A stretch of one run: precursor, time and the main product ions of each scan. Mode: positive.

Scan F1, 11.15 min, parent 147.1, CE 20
	84.0[100]
	130.1[27]

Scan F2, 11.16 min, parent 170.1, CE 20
	124.1[100]
	96.1[25]
	83.1[20]
	109.1[17]
	170.1[12]

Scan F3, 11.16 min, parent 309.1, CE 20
	273.1[100]
	130.1[97]
	291.1[64]
	97.0[57]
	309.1[55]
	225.1[39]
	208.1[33]
	84.0[19]
	147.1[18]
	81.0[17]
	256.1[13]
	274.1[12]
	142.1[12]
	226.1[11]
	114.1[11]
	238.1[10]

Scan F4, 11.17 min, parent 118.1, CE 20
	118.1[100]

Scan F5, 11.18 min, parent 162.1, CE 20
	162.1[100]
	103.0[83]

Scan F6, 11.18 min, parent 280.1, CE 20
	262.1[100]
	216.1[51]
	244.1[44]
	99.0[40]
	72.1[34]

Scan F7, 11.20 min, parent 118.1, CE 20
	118.1[100]

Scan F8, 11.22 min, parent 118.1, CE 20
	118.1[100]

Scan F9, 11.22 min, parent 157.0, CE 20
	99.0[100]
	117.0[38]

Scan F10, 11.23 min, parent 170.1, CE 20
	124.1[100]
	96.1[18]
	109.1[16]
	83.1[16]
	170.1[13]
	125.1[9]
	97.1[8]

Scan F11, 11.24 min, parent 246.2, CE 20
	246.2[100]
	88.1[22]

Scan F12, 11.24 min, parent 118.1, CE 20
	118.1[100]
	72.1[40]

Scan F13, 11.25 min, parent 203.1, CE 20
	85.0[100]

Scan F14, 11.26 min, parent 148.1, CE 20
	84.0[100]
	130.1[24]

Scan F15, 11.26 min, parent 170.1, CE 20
	124.1[100]
	96.1[17]
	109.1[17]
	170.1[15]
	83.1[14]
	97.1[10]
	125.1[8]

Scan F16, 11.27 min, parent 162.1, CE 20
	162.1[100]

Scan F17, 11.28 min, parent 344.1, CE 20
	326.1[100]

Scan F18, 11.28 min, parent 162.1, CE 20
	162.1[100]

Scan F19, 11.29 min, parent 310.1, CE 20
	273.1[100]
	130.1[87]
	291.1[53]
	97.0[45]
	225.1[40]
	208.1[34]
	238.1[18]
	84.0[17]

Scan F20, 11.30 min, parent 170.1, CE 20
	124.1[100]
	83.1[22]
	109.1[19]
	96.1[17]
	170.1[14]
	97.1[10]
	125.1[7]

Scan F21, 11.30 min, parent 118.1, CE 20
	118.1[100]
	72.1[34]

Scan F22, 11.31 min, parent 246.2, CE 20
	246.2[100]
	88.1[32]

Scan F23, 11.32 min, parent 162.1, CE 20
	162.1[100]

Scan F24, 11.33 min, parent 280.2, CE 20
	262.1[100]
	216.1[38]
	72.1[33]
	244.1[32]
	118.1[27]
	99.0[26]

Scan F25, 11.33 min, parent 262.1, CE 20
	99.0[100]

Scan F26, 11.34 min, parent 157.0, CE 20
	99.0[100]
	110.1[49]

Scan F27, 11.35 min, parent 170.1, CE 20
	124.1[100]
	83.1[25]
	96.1[23]
	109.1[18]
	170.1[18]
	97.1[10]
	81.0[9]

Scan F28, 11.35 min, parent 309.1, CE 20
	130.1[100]
	273.1[88]
	97.0[59]
	291.1[57]
	225.1[42]
	309.1[33]
	84.0[32]
	208.1[24]
	81.0[22]

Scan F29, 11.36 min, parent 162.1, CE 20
	162.1[100]

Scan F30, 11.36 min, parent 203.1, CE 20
	85.0[100]

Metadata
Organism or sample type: Homo sapiens
Acquired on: Bruker Impact II QqTOF
Preparation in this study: Serum extracted with methanol and methyl tert-butyl ether, polar phase reconstituted in acetonitrile/water; HILIC (SeQuant ZIC-pHILIC) LC-MS/MS on Bruker Impact II QqTOF, data-dependent acquisition, positive mode.
Sample: material: serum; method: HILIC; SeQuant ZIC-pHILIC Column; Bruker Impact II QqTOF; clinical group: decompensated NAFLD-related cirrhosis; chromatography: HILIC; SeQuant ZIC-pHILIC Column
Data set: Cirrhosis-related metabolomics study
